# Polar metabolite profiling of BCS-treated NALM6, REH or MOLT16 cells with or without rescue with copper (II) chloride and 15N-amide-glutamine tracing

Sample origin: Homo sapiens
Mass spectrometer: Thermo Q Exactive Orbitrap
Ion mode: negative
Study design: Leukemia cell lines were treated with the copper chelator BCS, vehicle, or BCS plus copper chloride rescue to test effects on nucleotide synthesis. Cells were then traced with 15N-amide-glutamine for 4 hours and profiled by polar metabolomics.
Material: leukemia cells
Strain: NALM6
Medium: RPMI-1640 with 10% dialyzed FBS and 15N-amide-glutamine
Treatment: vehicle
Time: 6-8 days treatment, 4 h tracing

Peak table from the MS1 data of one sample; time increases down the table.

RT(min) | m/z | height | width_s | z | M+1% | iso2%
9.65 | 316.036 | 5.7e5 | 4 | - | - | -
9.65 | 183.063 | 5.4e5 | 13 | - | - | -
9.65 | 287.041 | 5.2e5 | 3 | - | - | -
9.65 | 570.998 | 5.2e5 | 6 | 1 | 37 | -
9.65 | 405.068 | 4.3e5 | 11 | 1 | 18 | -
9.65 | 259.046 | 4.0e5 | 6 | - | - | -
9.65 | 408.060 | 3.8e5 | 15 | - | - | -
9.65 | 278.003 | 3.6e5 | 4 | - | - | -
9.65 | 329.033 | 3.5e5 | 4 | - | - | -
9.65 | 86.025 | 3.2e5 | 31 | - | - | -
9.65 | 248.042 | 3.2e5 | 9 | - | - | -
9.65 | 387.068 | 3.1e5 | 9 | - | - | -
9.65 | 391.089 | 3.1e5 | 19 | - | - | -
9.65 | 122.026 | 3.0e5 | 34 | - | - | -
9.65 | 372.039 | 2.9e5 | 4 | - | - | -
9.65 | 505.066 | 2.9e5 | 4 | - | - | -
9.65 | 365.054 | 2.7e5 | 4 | - | - | -
9.65 | 353.009 | 2.7e5 | 4 | - | - | -
9.65 | 235.047 | 2.7e5 | 5 | - | - | -
9.65 | 75.022 | 2.6e5 | 10 | - | - | -
9.65 | 551.123 | 2.4e5 | 4 | - | - | -
9.65 | 229.036 | 2.4e5 | 4 | - | - | -
9.65 | 232.047 | 2.4e5 | 4 | - | - | -
9.65 | 407.083 | 2.4e5 | 3 | - | - | -
9.65 | 293.052 | 2.3e5 | 12 | - | - | -
9.65 | 238.980 | 2.2e5 | 4 | - | - | -
9.65 | 351.015 | 2.1e5 | 4 | - | - | -
9.65 | 280.009 | 2.1e5 | 4 | - | - | -
9.65 | 426.938 | 2.1e5 | 4 | - | - | -
9.65 | 316.068 | 2.1e5 | 4 | - | - | -
9.65 | 333.078 | 2.1e5 | 4 | - | - | -
9.65 | 349.020 | 2.1e5 | 7 | - | - | -
9.65 | 379.089 | 2.0e5 | 6 | - | - | -
9.65 | 346.047 | 1.9e5 | 7 | - | - | -
9.65 | 331.049 | 1.9e5 | 6 | - | - | -
9.65 | 295.886 | 1.8e5 | 4 | - | - | -
9.65 | 318.053 | 1.8e5 | 4 | - | - | -
9.65 | 289.038 | 1.8e5 | 4 | - | - | -
9.65 | 290.052 | 1.6e5 | 4 | - | - | -
9.65 | 481.085 | 1.6e5 | 4 | - | - | -
9.65 | 334.046 | 1.6e5 | 4 | - | - | -
9.65 | 258.986 | 1.6e5 | 4 | - | - | -
9.65 | 380.047 | 1.5e5 | 9 | - | - | -
9.65 | 401.057 | 1.5e5 | 4 | - | - | -
9.65 | 277.944 | 1.5e5 | 4 | - | - | -
9.65 | 276.073 | 1.5e5 | 7 | - | - | -
9.65 | 453.090 | 1.5e5 | 6 | - | - | -
9.65 | 451.091 | 1.4e5 | 4 | - | - | -
9.68 | 102.020 | 8.1e5 | 16 | - | - | -
9.68 | 136.042 | 5.5e5 | 20 | - | - | -
9.68 | 280.036 | 3.0e5 | 9 | - | - | -
9.68 | 136.035 | 2.0e5 | 9 | - | - | -
9.68 | 228.065 | 2.0e5 | 9 | - | - | -
9.68 | 113.001 | 1.7e5 | 6 | - | - | -
9.68 | 274.998 | 1.6e5 | 4 | - | - | -
9.70 | 688.211 | 1.9e5 | 9 | 1 | 26 | -
9.70 | 168.045 | 2.1e6 | 15 | - | - | -
9.70 | 396.999 | 1.2e6 | 12 | 1 | 16 | 2
9.70 | 78.959 | 1.1e6 | 10 | - | - | -
9.70 | 122.987 | 6.9e5 | 13 | - | - | -
9.70 | 550.119 | 4.6e5 | 19 | - | - | -
9.70 | 218.036 | 4.5e5 | 12 | - | - | -
9.70 | 108.044 | 4.2e5 | 4 | - | - | -
9.70 | 76.029 | 4.1e5 | 12 | - | - | -
9.70 | 410.103 | 3.3e5 | 9 | - | - | -
9.70 | 148.054 | 3.3e5 | 6 | - | - | -
9.70 | 171.141 | 3.2e5 | 9 | - | - | -
9.70 | 118.016 | 3.1e5 | 10 | - | - | -
9.70 | 374.086 | 3.1e5 | 8 | - | - | -
9.70 | 226.019 | 2.8e5 | 9 | - | - | -
9.70 | 81.046 | 2.7e5 | 41 | - | - | -
9.70 | 116.037 | 2.2e5 | 34 | - | - | -
9.70 | 295.068 | 2.1e5 | 15 | - | - | -
9.70 | 311.063 | 1.9e5 | 3 | - | - | -
9.70 | 319.079 | 1.8e5 | 9 | - | - | -
9.70 | 303.054 | 1.6e5 | 4 | - | - | -
9.70 | 140.037 | 1.5e5 | 25 | - | - | -
9.70 | 373.057 | 1.5e5 | 10 | - | - | -
9.70 | 294.083 | 1.4e5 | 4 | - | - | -
9.72 | 242.081 | 2.8e5 | 12 | - | - | -
9.73 | 154.016 | 4.2e5 | 13 | - | - | -
9.73 | 175.050 | 3.0e5 | 9 | - | - | -
9.73 | 83.025 | 2.3e5 | 35 | - | - | -
9.73 | 142.016 | 2.2e5 | 23 | - | - | -
9.73 | 351.094 | 1.8e5 | 13 | - | - | -
9.73 | 262.057 | 1.7e5 | 11 | - | - | -
9.73 | 568.130 | 1.7e5 | 15 | - | - | -
9.73 | 574.035 | 1.5e5 | 15 | - | - | -
9.75 | 160.027 | 5.5e5 | 22 | - | - | -
9.75 | 95.962 | 3.0e5 | 9 | - | - | -
9.75 | 172.027 | 2.1e5 | 9 | - | - | -
9.75 | 262.018 | 2.0e5 | 9 | - | - | -
9.75 | 122.993 | 1.9e5 | 6 | - | - | -
9.75 | 343.092 | 1.8e5 | 11 | - | - | -
9.75 | 218.068 | 1.7e5 | 9 | - | - | -
9.77 | 175.090 | 5.4e5 | 6 | - | - | -
9.77 | 165.021 | 3.7e5 | 48 | - | - | -
9.77 | 185.113 | 2.5e5 | 80 | - | - | -
9.77 | 174.042 | 2.0e5 | 15 | - | - | -
9.77 | 125.026 | 1.8e5 | 9 | - | - | -
9.77 | 137.026 | 1.8e5 | 25 | - | - | -
9.77 | 87.045 | 1.4e5 | 15 | - | - | -
9.77 | 491.130 | 1.4e5 | 9 | - | - | -
9.80 | 309.019 | 1.5e6 | 12 | 1 | 15 | -
9.80 | 261.073 | 7.1e5 | 15 | 1 | 13 | -
9.80 | 300.049 | 3.2e5 | 14 | - | - | -
9.80 | 324.066 | 2.4e5 | 12 | 1 | 23 | -
9.80 | 535.028 | 2.3e5 | 3 | - | - | -
9.80 | 263.041 | 2.3e5 | 3 | - | - | -
9.80 | 129.094 | 2.0e5 | 13 | - | - | -
9.80 | 135.947 | 1.7e5 | 16 | - | - | -
9.80 | 333.019 | 1.6e5 | 4 | - | - | -
9.80 | 289.038 | 1.5e5 | 4 | - | - | -
9.80 | 458.903 | 1.4e5 | 7 | - | - | -
9.80 | 167.036 | 1.3e5 | 6 | - | - | -
9.85 | 374.042 | 2.2e6 | 3 | - | - | -
9.85 | 323.063 | 2.1e6 | 16 | - | - | -
9.85 | 349.042 | 1.7e6 | 3 | 1 | 17 | 8
9.85 | 393.049 | 1.5e6 | 3 | 1 | 16 | -
9.85 | 137.042 | 1.5e6 | 13 | - | - | -
9.85 | 320.063 | 1.3e6 | 11 | - | - | -
9.85 | 361.023 | 7.9e5 | 3 | 1 | 17 | -
9.85 | 278.999 | 7.2e5 | 3 | - | - | -
9.85 | 339.960 | 6.4e5 | 3 | - | - | -
9.85 | 88.041 | 5.8e5 | 16 | - | - | -
9.85 | 213.983 | 5.8e5 | 29 | - | - | -
9.85 | 396.960 | 5.7e5 | 3 | 1 | 28 | -
9.85 | 78.959 | 5.0e5 | 10 | - | - | -
9.85 | 686.122 | 4.9e5 | 12 | 1 | 44 | -
9.85 | 335.063 | 4.9e5 | 3 | - | - | -
9.85 | 319.048 | 4.8e5 | 3 | - | - | -
9.85 | 390.049 | 4.8e5 | 3 | 1 | 20 | 79
9.85 | 253.003 | 4.7e5 | 3 | - | - | -
9.85 | 261.062 | 4.4e5 | 18 | - | - | -
9.85 | 115.042 | 3.6e5 | 92 | - | - | -
9.85 | 238.980 | 3.6e5 | 4 | - | - | -
9.85 | 126.021 | 3.4e5 | 32 | - | - | -
9.85 | 309.047 | 3.3e5 | 3 | - | - | -
9.85 | 134.049 | 3.1e5 | 10 | - | - | -
9.85 | 394.063 | 3.0e5 | 3 | 1 | 26 | -
9.85 | 508.054 | 3.0e5 | 12 | - | - | -
9.85 | 409.009 | 2.9e5 | 3 | - | - | -
9.85 | 170.011 | 2.7e5 | 7 | - | - | -
9.85 | 278.003 | 2.7e5 | 4 | - | - | -
9.85 | 379.034 | 2.7e5 | 4 | - | - | -
9.85 | 302.052 | 2.6e5 | 12 | - | - | -
9.85 | 360.027 | 2.4e5 | 4 | - | - | -
9.85 | 161.047 | 2.3e5 | 10 | - | - | -
9.85 | 265.021 | 2.2e5 | 3 | - | - | -
9.85 | 301.046 | 2.2e5 | 4 | - | - | -
9.85 | 345.028 | 2.1e5 | 7 | - | - | -
9.85 | 410.047 | 2.1e5 | 4 | - | - | -
9.85 | 346.047 | 1.9e5 | 3 | - | - | -
9.85 | 229.959 | 1.9e5 | 4 | - | - | -
9.85 | 229.036 | 1.9e5 | 3 | - | - | -
9.85 | 338.045 | 1.7e5 | 4 | - | - | -
9.85 | 331.049 | 1.7e5 | 7 | - | - | -
9.85 | 303.054 | 1.7e5 | 4 | - | - | -
9.85 | 336.058 | 1.6e5 | 4 | - | - | -
9.85 | 460.079 | 1.5e5 | 4 | - | - | -
9.85 | 295.886 | 1.5e5 | 7 | - | - | -
9.85 | 167.006 | 1.5e5 | 9 | - | - | -
9.85 | 221.031 | 1.5e5 | 3 | - | - | -
9.85 | 330.045 | 1.5e5 | 11 | - | - | -
9.85 | 412.065 | 1.5e5 | 12 | - | - | -
9.85 | 388.034 | 1.5e5 | 4 | - | - | -
9.85 | 346.059 | 1.4e5 | 4 | - | - | -
9.85 | 275.014 | 1.4e5 | 4 | - | - | -
9.85 | 286.920 | 1.3e5 | 4 | - | - | -
9.87 | 251.024 | 1.3e6 | 10 | 2 | 17 | -
9.87 | 236.038 | 9.8e5 | 9 | - | - | -
9.87 | 114.021 | 4.7e5 | 23 | - | - | -
9.87 | 244.035 | 3.8e5 | 13 | 2 | 22 | -
9.87 | 136.042 | 3.6e5 | 6 | - | - | -
9.87 | 118.053 | 3.0e5 | 10 | - | - | -
9.87 | 205.961 | 1.6e5 | 10 | - | - | -
9.87 | 227.203 | 1.4e5 | 10 | - | - | -
9.87 | 490.079 | 1.4e5 | 18 | - | - | -
9.90 | 307.065 | 2.0e6 | 10 | 1 | 7 | 4
9.90 | 212.076 | 1.4e6 | 105 | - | - | -
9.90 | 255.234 | 8.8e5 | 29 | - | - | -
9.90 | 283.265 | 5.2e5 | 4 | 1 | 14 | -
9.90 | 293.177 | 4.7e5 | 3 | 1 | 17 | -
9.90 | 133.029 | 1.7e5 | 12 | - | - | -
9.90 | 123.010 | 1.3e5 | 13 | - | - | -
9.92 | 473.081 | 8.9e5 | 14 | 1 | 24 | -
9.92 | 489.076 | 7.7e5 | 13 | - | - | -
9.92 | 525.038 | 4.1e5 | 12 | 1 | 28 | 5
9.92 | 144.032 | 4.0e5 | 22 | - | - | -
9.92 | 95.980 | 3.9e5 | 34 | - | - | -
9.92 | 199.171 | 2.3e5 | 9 | - | - | -
9.92 | 306.077 | 2.1e5 | 13 | - | - | -
9.92 | 166.056 | 1.7e5 | 16 | - | - | -
9.92 | 286.051 | 1.6e5 | 9 | - | - | -
9.95 | 274.057 | 5.7e5 | 9 | - | - | -
9.95 | 76.970 | 4.8e5 | 45 | - | - | -
9.95 | 306.066 | 3.1e5 | 10 | - | - | -
9.95 | 162.042 | 2.8e5 | 29 | - | - | -
9.95 | 477.070 | 2.6e5 | 5 | - | - | -
9.95 | 226.084 | 2.3e5 | 7 | - | - | -
9.95 | 197.058 | 2.2e5 | 9 | - | - | -
9.95 | 675.070 | 2.1e5 | 9 | 1 | 31 | -
9.95 | 431.077 | 2.0e5 | 13 | - | - | -
9.95 | 291.084 | 2.0e5 | 11 | - | - | -
9.95 | 495.081 | 1.6e5 | 4 | - | - | -
9.95 | 321.066 | 1.6e5 | 13 | - | - | -
9.95 | 717.065 | 1.5e5 | 7 | - | - | -
9.95 | 359.062 | 1.5e5 | 10 | - | - | -
9.95 | 371.047 | 1.5e5 | 7 | - | - | -
9.95 | 260.071 | 1.5e5 | 12 | - | - | -
9.95 | 295.886 | 1.4e5 | 5 | - | - | -
9.95 | 304.043 | 1.4e5 | 9 | - | - | -
9.95 | 143.073 | 1.4e5 | 7 | - | - | -
9.95 | 363.057 | 1.3e5 | 11 | - | - | -
9.95 | 177.042 | 1.3e5 | 16 | - | - | -
9.95 | 563.986 | 1.3e5 | 4 | - | - | -
9.97 | 99.009 | 2.2e6 | 19 | - | - | -
9.97 | 124.000 | 1.5e6 | 16 | - | - | -
9.97 | 218.031 | 1.4e6 | 7 | - | - | -
9.97 | 275.041 | 9.6e5 | 11 | - | - | -
9.97 | 128.001 | 8.3e5 | 7 | - | - | -
9.97 | 347.039 | 7.5e5 | 7 | 1 | 9 | -
9.97 | 363.036 | 6.2e5 | 10 | 1 | 13 | -
9.97 | 319.031 | 5.8e5 | 12 | - | - | -
9.97 | 335.043 | 5.3e5 | 4 | - | - | -
9.97 | 72.993 | 4.4e5 | 53 | - | - | -
9.97 | 106.997 | 4.0e5 | 7 | - | - | -
9.97 | 199.026 | 3.3e5 | 4 | - | - | -
9.97 | 76.012 | 2.9e5 | 7 | - | - | -
9.97 | 213.003 | 2.8e5 | 6 | - | - | -
9.97 | 165.061 | 2.8e5 | 7 | - | - | -
9.97 | 119.000 | 2.7e5 | 6 | - | - | -
9.97 | 364.070 | 2.6e5 | 9 | - | - | -
9.97 | 177.005 | 2.5e5 | 6 | - | - | -
9.97 | 253.003 | 2.4e5 | 7 | - | - | -
9.97 | 294.994 | 2.3e5 | 7 | - | - | -
9.97 | 232.047 | 2.2e5 | 16 | - | - | -
9.97 | 362.054 | 2.0e5 | 7 | - | - | -
9.97 | 453.089 | 1.9e5 | 14 | - | - | -
9.97 | 238.979 | 1.8e5 | 6 | - | - | -
9.97 | 286.920 | 1.7e5 | 3 | - | - | -
9.97 | 259.058 | 1.5e5 | 7 | - | - | -
9.97 | 297.883 | 1.3e5 | 4 | - | - | -
9.97 | 149.047 | 1.3e5 | 10 | - | - | -
9.97 | 333.028 | 1.3e5 | 7 | - | - | -
9.97 | 370.060 | 1.3e5 | 4 | - | - | -
9.99 | 71.014 | 1.3e6 | 7 | - | - | -
10.02 | 146.060 | 2.6e6 | 7 | - | - | -
10.02 | 175.087 | 2.2e6 | 7 | - | - | -
10.02 | 138.988 | 2.1e6 | 6 | - | - | -
10.02 | 169.993 | 2.1e6 | 9 | - | - | -
10.02 | 152.990 | 2.1e6 | 6 | - | - | -
10.02 | 364.991 | 1.5e6 | 3 | - | - | -
10.02 | 373.039 | 1.4e6 | 2 | - | - | -
10.02 | 229.987 | 1.2e6 | 2 | - | - | -
10.02 | 570.998 | 1.1e6 | 3 | 1 | 22 | -
10.02 | 124.009 | 1.1e6 | 7 | - | - | -
10.02 | 359.043 | 1.0e6 | 3 | - | - | -
10.02 | 245.972 | 7.7e5 | 4 | - | - | -
10.02 | 175.011 | 7.2e5 | 4 | - | - | -
10.02 | 332.063 | 6.6e5 | 3 | - | - | -
10.02 | 406.009 | 5.9e5 | 4 | - | - | -
10.02 | 178.034 | 5.1e5 | 7 | - | - | -
10.02 | 110.993 | 4.9e5 | 7 | - | - | -
10.02 | 389.034 | 4.6e5 | 3 | - | - | -
10.02 | 242.177 | 4.4e5 | 3 | - | - | -
10.02 | 136.042 | 4.2e5 | 77 | - | - | -
10.02 | 116.009 | 4.2e5 | 9 | - | - | -
10.02 | 341.073 | 3.9e5 | 3 | - | - | -
10.02 | 390.049 | 3.9e5 | 3 | - | - | -
10.02 | 172.960 | 3.8e5 | 16 | - | - | -
10.02 | 229.977 | 3.7e5 | 3 | - | - | -
10.02 | 275.980 | 3.6e5 | 6 | - | - | -
10.02 | 408.060 | 3.5e5 | 4 | - | - | -
10.02 | 109.042 | 3.1e5 | 38 | - | - | -
10.02 | 276.988 | 2.8e5 | 3 | - | - | -
10.02 | 217.036 | 2.7e5 | 12 | - | - | -
10.02 | 75.028 | 2.7e5 | 12 | - | - | -
10.02 | 236.539 | 2.6e5 | 4 | - | - | -
10.02 | 426.937 | 2.5e5 | 3 | - | - | -
10.02 | 380.064 | 2.5e5 | 3 | - | - | -
10.02 | 124.042 | 2.5e5 | 25 | - | - | -
10.02 | 189.005 | 2.3e5 | 18 | - | - | -
10.02 | 181.993 | 2.3e5 | 16 | - | - | -
10.02 | 362.042 | 2.3e5 | 4 | - | - | -
10.02 | 137.037 | 2.1e5 | 7 | - | - | -
10.02 | 214.037 | 2.1e5 | 6 | - | - | -
10.02 | 475.066 | 1.8e5 | 9 | - | - | -
10.02 | 141.021 | 1.8e5 | 22 | - | - | -
10.02 | 113.001 | 1.7e5 | 6 | - | - | -
10.02 | 424.055 | 1.6e5 | 4 | - | - | -
10.02 | 237.539 | 1.5e5 | 3 | - | - | -
10.02 | 172.027 | 1.5e5 | 15 | - | - | -
10.02 | 393.068 | 1.5e5 | 4 | - | - | -
10.02 | 366.988 | 1.3e5 | 3 | - | - | -
10.04 | 171.141 | 1.9e5 | 25 | - | - | -
10.04 | 289.021 | 1.8e5 | 14 | - | - | -
10.07 | 91.022 | 5.1e5 | 50 | - | - | -
10.09 | 382.080 | 1.5e5 | 16 | - | - | -
10.09 | 267.073 | 1.5e5 | 7 | - | - | -
10.09 | 249.062 | 1.4e5 | 10 | - | - | -
10.12 | 396.961 | 8.7e5 | 6 | 1 | 18 | -
10.12 | 352.060 | 2.5e5 | 2 | - | - | -
10.14 | 138.988 | 1.3e6 | 6 | - | - | -
10.14 | 146.060 | 1.3e6 | 6 | - | - | -
10.14 | 353.054 | 1.4e5 | 9 | - | - | -
10.17 | 306.986 | 1.6e6 | 6 | 1 | 16 | -
10.17 | 364.991 | 1.0e6 | 4 | - | - | -
10.17 | 229.987 | 8.2e5 | 4 | - | - | -
10.17 | 381.048 | 6.5e5 | 6 | - | - | -
10.17 | 350.976 | 5.6e5 | 7 | - | - | -
10.17 | 387.068 | 4.3e5 | 6 | - | - | -
10.17 | 245.972 | 4.2e5 | 6 | - | - | -
10.17 | 332.063 | 3.1e5 | 7 | - | - | -
10.17 | 229.977 | 2.7e5 | 6 | - | - | -
10.17 | 327.034 | 2.5e5 | 4 | - | - | -
10.17 | 346.056 | 2.3e5 | 6 | - | - | -
10.17 | 425.074 | 1.8e5 | 4 | - | - | -
10.17 | 143.073 | 1.8e5 | 9 | - | - | -
10.17 | 290.968 | 1.7e5 | 4 | - | - | -
10.17 | 129.040 | 1.6e5 | 7 | - | - | -
10.17 | 568.130 | 1.6e5 | 10 | - | - | -
10.17 | 397.043 | 1.6e5 | 10 | - | - | -
10.17 | 254.699 | 1.5e5 | 3 | - | - | -
10.17 | 426.938 | 1.4e5 | 4 | - | - | -
10.17 | 235.027 | 1.3e5 | 4 | - | - | -
10.19 | 71.014 | 2.2e6 | 9 | - | - | -
10.19 | 426.023 | 1.6e6 | 11 | 1 | 18 | 98
10.19 | 303.032 | 1.5e6 | 10 | 2 | 61 | -
10.19 | 218.031 | 1.5e6 | 6 | - | - | -
10.19 | 76.970 | 6.2e5 | 13 | - | - | -
10.19 | 314.042 | 6.1e5 | 13 | 1 | 17 | -
10.19 | 343.029 | 5.4e5 | 13 | - | - | -
10.19 | 339.058 | 4.8e5 | 14 | - | - | -
10.19 | 278.948 | 4.2e5 | 12 | 1 | 16 | -
10.19 | 566.114 | 2.6e5 | 13 | - | - | -
10.19 | 481.040 | 2.5e5 | 10 | - | - | -
10.19 | 324.026 | 1.9e5 | 12 | - | - | -
10.19 | 401.085 | 1.7e5 | 3 | - | - | -
10.19 | 614.139 | 1.7e5 | 9 | - | - | -
10.19 | 505.032 | 1.7e5 | 10 | - | - | -
10.19 | 482.038 | 1.3e5 | 4 | 2 | 72 | -
10.19 | 487.021 | 1.3e5 | 12 | - | - | -
10.21 | 615.136 | 2.3e5 | 9 | - | - | -
10.21 | 258.039 | 1.3e5 | 10 | - | - | -
10.21 | 302.534 | 1.1e6 | 12 | - | - | -
10.21 | 152.982 | 6.7e5 | 24 | - | - | -
10.21 | 168.992 | 4.6e5 | 12 | - | - | -
10.21 | 129.059 | 3.8e5 | 10 | - | - | -
10.21 | 381.543 | 2.9e5 | 7 | 2 | 27 | -
10.21 | 115.078 | 2.5e5 | 38 | - | - | -
10.21 | 87.030 | 2.0e5 | 6 | - | - | -
10.21 | 87.012 | 1.9e5 | 10 | - | - | -
10.21 | 256.237 | 1.6e5 | 12 | - | - | -
10.21 | 227.203 | 1.4e5 | 4 | - | - | -
10.21 | 160.027 | 1.3e5 | 6 | - | - | -
10.21 | 101.061 | 1.3e5 | 6 | - | - | -
10.24 | 118.024 | 2.1e5 | 12 | - | - | -
10.24 | 147.020 | 1.8e5 | 6 | - | - | -
10.24 | 304.033 | 1.7e5 | 10 | - | - | -
10.26 | 232.947 | 1.7e5 | 9 | - | - | -
10.26 | 427.030 | 1.5e5 | 10 | - | - | -
10.26 | 439.014 | 1.4e5 | 16 | - | - | -
10.28 | 405.029 | 4.9e5 | 17 | - | - | -
10.28 | 601.072 | 2.9e5 | 9 | 1 | 9 | -
10.29 | 361.019 | 1.5e6 | 9 | - | - | -
10.29 | 441.051 | 1.4e6 | 13 | 1 | 15 | 3
10.29 | 112.014 | 1.2e6 | 22 | - | - | -
10.29 | 379.029 | 1.1e6 | 9 | - | - | -
10.29 | 403.063 | 1.1e6 | 8 | 1 | 16 | -
10.29 | 423.040 | 1.0e6 | 13 | - | - | -
10.29 | 129.016 | 7.6e5 | 7 | - | - | -
10.29 | 584.125 | 3.8e5 | 10 | - | - | -
10.29 | 253.051 | 3.8e5 | 8 | - | - | -
10.29 | 361.040 | 3.5e5 | 20 | - | - | -
10.29 | 426.071 | 3.3e5 | 6 | - | - | -
10.29 | 461.025 | 3.1e5 | 13 | - | - | -
10.29 | 207.052 | 3.0e5 | 25 | - | - | -
10.29 | 281.028 | 2.9e5 | 18 | - | - | -
10.29 | 602.136 | 2.7e5 | 10 | - | - | -
10.29 | 122.026 | 2.4e5 | 12 | - | - | -
10.29 | 299.039 | 2.1e5 | 12 | - | - | -
10.29 | 135.947 | 2.0e5 | 16 | - | - | -
10.29 | 236.999 | 1.9e5 | 4 | - | - | -
10.29 | 251.018 | 1.7e5 | 19 | - | - | -
10.29 | 291.084 | 1.6e5 | 6 | - | - | -
10.29 | 613.141 | 1.5e5 | 9 | - | - | -
10.29 | 653.053 | 1.5e5 | 13 | - | - | -
10.29 | 317.050 | 1.4e5 | 13 | - | - | -
10.29 | 426.043 | 1.4e5 | 7 | - | - | -
10.29 | 233.007 | 1.3e5 | 7 | - | - | -
10.31 | 306.986 | 1.6e6 | 3 | 1 | 8 | 8
10.31 | 131.000 | 1.4e6 | 21 | - | - | -
10.31 | 73.030 | 1.2e6 | 21 | - | - | -
10.31 | 146.060 | 9.9e5 | 4 | - | - | -
10.31 | 217.017 | 9.2e5 | 16 | - | - | -
10.31 | 174.964 | 8.9e5 | 4 | - | - | -
10.31 | 381.049 | 7.9e5 | 3 | - | - | -
10.31 | 193.036 | 7.3e5 | 18 | - | - | -
10.31 | 132.032 | 7.2e5 | 4 | - | - | -
